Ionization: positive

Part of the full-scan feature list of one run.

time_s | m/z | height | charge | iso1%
952 | 565.525 | 1.6e2 | - | -
953 | 606.563 | 1.7e2 | - | -
953 | 492.433 | 1.5e2 | - | -
954 | 564.523 | 3.0e2 | - | -
954 | 579.538 | 1.4e2 | - | -
954 | 521.463 | 1.4e2 | - | -
955 | 510.477 | 2.7e2 | - | -
955 | 608.580 | 1.5e2 | - | -
956 | 560.492 | 1.8e2 | - | -
956 | 512.495 | 1.6e2 | - | -
956 | 523.480 | 1.5e2 | - | -
957 | 566.539 | 2.8e2 | - | -
957 | 614.492 | 2.5e2 | - | -
957 | 602.537 | 1.8e2 | - | -
957 | 539.514 | 1.5e2 | - | -
957 | 552.523 | 2.9e2 | - | -
958 | 568.552 | 2.0e2 | - | -
958 | 284.287 | 2.4e2 | - | -
959 | 606.571 | 1.8e2 | - | -
960 | 570.446 | 2.0e2 | - | -
960 | 526.411 | 1.5e2 | - | -
961 | 578.538 | 2.9e2 | 1 | 51
961 | 440.347 | 2.2e2 | - | -
961 | 620.581 | 1.6e2 | - | -
961 | 622.590 | 1.4e2 | - | -
962 | 311.306 | 3.3e2 | 1 | 17
962 | 551.508 | 1.5e2 | - | -
962 | 310.297 | 1.1e3 | - | -
962 | 616.551 | 1.4e2 | - | -
963 | 401.275 | 1.7e2 | 1 | 30
963 | 563.506 | 1.4e2 | - | -
963 | 480.426 | 1.4e2 | - | -
964 | 588.522 | 1.9e2 | - | -
964 | 580.553 | 2.7e2 | - | -
964 | 577.517 | 1.5e2 | - | -
966 | 482.419 | 2.3e2 | - | -
966 | 618.565 | 1.6e2 | - | -
966 | 549.491 | 1.5e2 | - | -
966 | 526.414 | 1.4e2 | - | -
967 | 537.488 | 1.5e2 | - | -
967 | 634.594 | 1.5e2 | - | -
968 | 535.469 | 1.5e2 | - | -
969 | 590.536 | 2.3e2 | - | -
969 | 523.472 | 1.4e2 | - | -
970 | 336.314 | 3.9e2 | 1 | 24
970 | 534.476 | 2.1e2 | - | -
971 | 454.366 | 1.7e2 | - | -
971 | 620.584 | 1.7e2 | - | -
972 | 520.461 | 1.6e2 | - | -
973 | 614.483 | 2.2e2 | - | -
975 | 642.185 | 9.8e2 | 1 | 57
975 | 633.132 | 5.1e2 | 1 | 60
975 | 593.135 | 2.7e2 | - | -
975 | 611.150 | 2.4e2 | 1 | 60
975 | 608.577 | 1.9e2 | - | -
976 | 628.167 | 3.0e3 | 1 | 59
976 | 371.088 | 7.0e2 | 1 | 41
976 | 445.106 | 3.1e2 | 1 | 42
976 | 223.060 | 2.7e2 | - | -
976 | 594.135 | 1.8e2 | - | -
976 | 649.103 | 1.7e2 | - | -
976 | 568.557 | 1.7e2 | - | -
976 | 556.433 | 1.5e2 | - | -
978 | 606.257 | 1.8e3 | - | -
978 | 568.552 | 1.8e2 | - | -
978 | 609.544 | 1.5e2 | - | -
978 | 607.231 | 8.0e3 | - | -
978 | 606.567 | 2.3e2 | - | -
979 | 608.267 | 6.2e3 | - | -
979 | 655.250 | 7.5e2 | 1 | 45
979 | 623.264 | 2.8e2 | 1 | 42
979 | 673.258 | 2.1e2 | - | -
979 | 1235.497 | 1.8e2 | 1 | 87
979 | 1213.523 | 4.2e3 | 1 | 70
979 | 609.278 | 1.6e3 | 1 | 20
979 | 639.256 | 7.1e2 | 1 | 43
979 | 1212.509 | 7.0e2 | - | -
979 | 607.973 | 4.0e2 | - | -
979 | 607.856 | 3.9e2 | - | -
979 | 622.254 | 2.3e2 | - | -
979 | 671.243 | 2.1e2 | 1 | 51
979 | 1261.500 | 1.5e2 | 1 | 72
980 | 638.248 | 1.8e2 | - | -
980 | 920.648 | 1.5e2 | 1 | 52
982 | 926.550 | 3.5e2 | 1 | 57
982 | 876.618 | 1.8e2 | - | -
982 | 534.479 | 1.5e2 | - | -
982 | 608.585 | 1.8e2 | - | -
982 | 510.469 | 1.7e2 | - | -
982 | 468.385 | 1.7e2 | - | -
983 | 496.456 | 1.5e2 | - | -
984 | 574.502 | 1.7e2 | - | -
984 | 832.596 | 2.3e2 | 1 | 54
985 | 632.573 | 1.7e2 | - | -
986 | 600.486 | 1.7e2 | - | -
986 | 837.552 | 1.6e2 | 1 | 52
986 | 789.577 | 1.6e2 | 1 | 60
986 | 588.519 | 1.5e2 | - | -
987 | 594.567 | 1.9e2 | - | -
987 | 534.475 | 1.7e2 | - | -
987 | 537.484 | 1.6e2 | - | -
987 | 582.567 | 1.5e2 | - | -
987 | 788.572 | 3.0e2 | - | -
987 | 586.476 | 1.4e2 | - | -
988 | 793.530 | 1.5e2 | - | -
989 | 744.550 | 3.6e2 | - | -
989 | 749.508 | 1.6e2 | - | -
990 | 700.527 | 4.4e2 | 1 | 45
990 | 745.555 | 1.8e2 | - | -
991 | 482.411 | 1.9e2 | - | -
991 | 705.487 | 1.6e2 | - | -
992 | 614.484 | 2.3e2 | - | -
992 | 656.506 | 4.3e2 | 1 | 51
992 | 566.531 | 2.0e2 | - | -
992 | 454.364 | 1.8e2 | - | -
992 | 554.538 | 1.4e2 | - | -
993 | 610.158 | 1.5e3 | 1 | 60
993 | 612.483 | 4.3e2 | - | -
993 | 572.444 | 2.0e2 | - | -
993 | 658.495 | 1.7e2 | 1 | 53
994 | 624.175 | 2.4e2 | 1 | 61
994 | 568.459 | 3.4e2 | - | -
994 | 580.550 | 2.0e2 | - | -
994 | 573.429 | 1.9e2 | - | -
995 | 101.068 | 4.5e2 | - | -
995 | 613.484 | 2.1e2 | - | -
995 | 570.444 | 2.0e2 | - | -
996 | 524.452 | 3.8e2 | 1 | 45
996 | 529.395 | 2.1e2 | - | -
997 | 569.460 | 1.7e2 | - | -
997 | 441.345 | 1.6e2 | - | -
997 | 396.321 | 1.5e2 | - | -
997 | 538.489 | 2.6e2 | - | -
997 | 485.366 | 1.9e2 | - | -
998 | 480.414 | 2.4e2 | - | -
998 | 556.427 | 1.4e2 | - | -
1000 | 391.266 | 1.8e3 | - | -
1000 | 413.253 | 5.0e2 | 1 | 32
1000 | 392.275 | 6.6e2 | - | -
1000 | 149.021 | 5.0e2 | 1 | 9
1000 | 279.153 | 2.8e2 | - | -
1000 | 803.509 | 2.7e2 | 1 | 50
1000 | 167.032 | 1.6e2 | - | -
1001 | 393.288 | 2.7e2 | - | -
1002 | 371.301 | 2.8e2 | - | -
1003 | 632.579 | 1.5e2 | - | -
1003 | 580.555 | 2.0e2 | - | -
1003 | 656.535 | 1.7e2 | - | -
1004 | 566.532 | 2.1e2 | - | -
1005 | 538.507 | 1.7e2 | - | -
1005 | 616.549 | 1.4e2 | - | -
1005 | 565.513 | 1.4e2 | - | -
1006 | 634.594 | 1.6e2 | - | -
1007 | 496.448 | 1.6e2 | - | -
1007 | 568.555 | 1.5e2 | - | -
1007 | 588.513 | 1.4e2 | - | -
1008 | 600.485 | 1.9e2 | - | -
1008 | 454.365 | 1.7e2 | - | -
1008 | 468.387 | 1.5e2 | - | -
1009 | 440.342 | 2.2e2 | - | -
1009 | 658.492 | 1.9e2 | - | -
1009 | 454.371 | 1.8e2 | - | -
1009 | 614.478 | 2.2e2 | - | -
1010 | 494.436 | 1.6e2 | - | -
1010 | 534.470 | 1.5e2 | - | -
1010 | 520.460 | 1.5e2 | - | -
1011 | 536.144 | 1.1e3 | 1 | 51
1011 | 524.488 | 1.7e2 | - | -
1011 | 508.460 | 1.6e2 | - | -
1011 | 445.305 | 1.4e2 | - | -
1011 | 539.142 | 1.4e2 | - | -
1012 | 401.274 | 1.7e2 | - | -
1013 | 550.503 | 2.1e2 | - | -
1015 | 658.484 | 1.8e2 | - | -
1016 | 587.454 | 1.9e2 | - | -
1016 | 622.589 | 1.7e2 | - | -
1016 | 789.433 | 1.5e2 | - | -
1017 | 769.454 | 1.1e3 | 1 | 49
1017 | 778.512 | 8.1e2 | 1 | 49
1017 | 808.515 | 2.5e2 | 1 | 58
1017 | 747.483 | 2.0e2 | - | -
1017 | 815.498 | 1.7e2 | 1 | 62
1017 | 602.535 | 1.6e2 | 1 | 61
1017 | 847.536 | 1.6e2 | - | -
1017 | 556.433 | 1.4e2 | - | -
1017 | 764.500 | 4.9e3 | 1 | 44
1017 | 585.428 | 1.1e3 | 1 | 46
1017 | 738.446 | 7.7e2 | 1 | 45
1017 | 834.536 | 4.3e2 | 1 | 54
1017 | 698.417 | 4.2e2 | 1 | 45
1017 | 1510.959 | 3.3e2 | 1 | 90
1017 | 658.393 | 3.1e2 | 1 | 37
1017 | 743.407 | 3.1e2 | 1 | 46
1017 | 720.384 | 3.1e2 | 1 | 42
1017 | 760.413 | 2.4e2 | 1 | 49
1017 | 564.510 | 2.4e2 | - | -
1017 | 594.564 | 2.3e2 | - | -
1017 | 1515.915 | 2.2e2 | 1 | 82
1017 | 703.379 | 2.2e2 | 1 | 47
1017 | 792.525 | 2.1e2 | 1 | 59
